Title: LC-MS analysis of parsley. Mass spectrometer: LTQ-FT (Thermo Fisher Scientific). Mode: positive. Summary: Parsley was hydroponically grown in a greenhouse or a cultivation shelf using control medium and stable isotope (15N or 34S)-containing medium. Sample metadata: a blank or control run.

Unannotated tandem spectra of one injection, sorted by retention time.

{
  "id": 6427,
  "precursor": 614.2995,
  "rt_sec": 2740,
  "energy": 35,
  "mz": [298.7703, 341.8705, 464.2594, 526.1321, 555.0424, 567.7672, 578.4259, 596.1544, 597.0724, 602.3879],
  "h": [10, 15, 11, 14, 10, 44, 19, 100, 16, 36]
}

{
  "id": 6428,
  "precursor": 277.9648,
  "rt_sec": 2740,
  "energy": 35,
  "mz": [93.0647, 137.1432, 165.0982, 166.1388, 188.0334, 201.1102, 231.0808, 235.1951, 236.8677, 260.0811],
  "h": [3, 4, 6, 5, 3, 4, 10, 87, 100, 16]
}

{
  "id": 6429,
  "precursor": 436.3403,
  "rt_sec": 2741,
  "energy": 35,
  "mz": [227.1554, 354.9167, 390.3467, 390.9661, 394.8757, 395.7422, 401.7113, 417.4944, 418.3019, 419.1535],
  "h": [4, 4, 12, 100, 12, 3, 4, 8, 17, 8]
}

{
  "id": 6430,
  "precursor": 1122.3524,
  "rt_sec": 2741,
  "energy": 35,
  "mz": [566.1083, 667.1361, 778.2891, 779.0654, 790.0576, 878.1970, 879.1100, 890.1389, 990.1580, 991.2289],
  "h": [10, 11, 12, 8, 7, 18, 10, 51, 100, 31]
}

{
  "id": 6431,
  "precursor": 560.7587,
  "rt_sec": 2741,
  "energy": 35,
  "mz": [460.0045, 495.8672, 514.1366, 515.2824, 517.1054, 519.6851, 534.1216, 542.8903, 543.7232, 544.9322],
  "h": [10, 25, 71, 44, 20, 25, 14, 100, 36, 10]
}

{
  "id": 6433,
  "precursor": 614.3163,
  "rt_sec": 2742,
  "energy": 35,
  "mz": [484.1857, 553.8922, 565.1182, 572.9316, 577.0038, 577.9236, 588.8773, 595.3369, 596.2540, 597.3926],
  "h": [35, 46, 20, 25, 37, 32, 16, 39, 100, 26]
}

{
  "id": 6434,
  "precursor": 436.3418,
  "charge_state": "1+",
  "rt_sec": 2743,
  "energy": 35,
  "mz": [377.2318, 391.1107, 412.7042, 417.4245, 418.1590, 419.3192],
  "h": [4, 100, 9, 4, 7, 4]
}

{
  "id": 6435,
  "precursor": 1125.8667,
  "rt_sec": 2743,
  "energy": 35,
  "mz": [1080.2228, 1100.8132, 1103.9749, 1105.3965, 1107.7778],
  "h": [76, 100, 91, 36, 62]
}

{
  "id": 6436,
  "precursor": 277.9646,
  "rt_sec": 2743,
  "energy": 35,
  "mz": [161.0916, 187.0076, 231.2121, 232.1576, 235.2637, 236.2464, 237.0099, 250.1551, 259.9886, 260.7684],
  "h": [6, 6, 4, 5, 100, 20, 84, 4, 37, 5]
}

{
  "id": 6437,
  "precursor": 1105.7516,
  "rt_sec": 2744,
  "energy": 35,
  "mz": [938.6511, 1010.6169, 1087.8455],
  "h": [20, 38, 100]
}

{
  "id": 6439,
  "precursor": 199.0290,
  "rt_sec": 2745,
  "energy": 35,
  "mz": [68.9682, 80.9613, 83.0033, 93.0685, 94.9988, 97.0656, 106.9702, 111.0401, 121.0840, 157.9465],
  "h": [8, 9, 13, 8, 8, 20, 13, 10, 10, 100]
}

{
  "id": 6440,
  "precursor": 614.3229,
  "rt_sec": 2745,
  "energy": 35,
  "mz": [420.1865, 463.4792, 542.3667, 548.9120, 567.8796, 579.6816, 594.9663, 596.0007, 596.9267, 606.9597],
  "h": [47, 26, 24, 21, 46, 26, 24, 100, 87, 32]
}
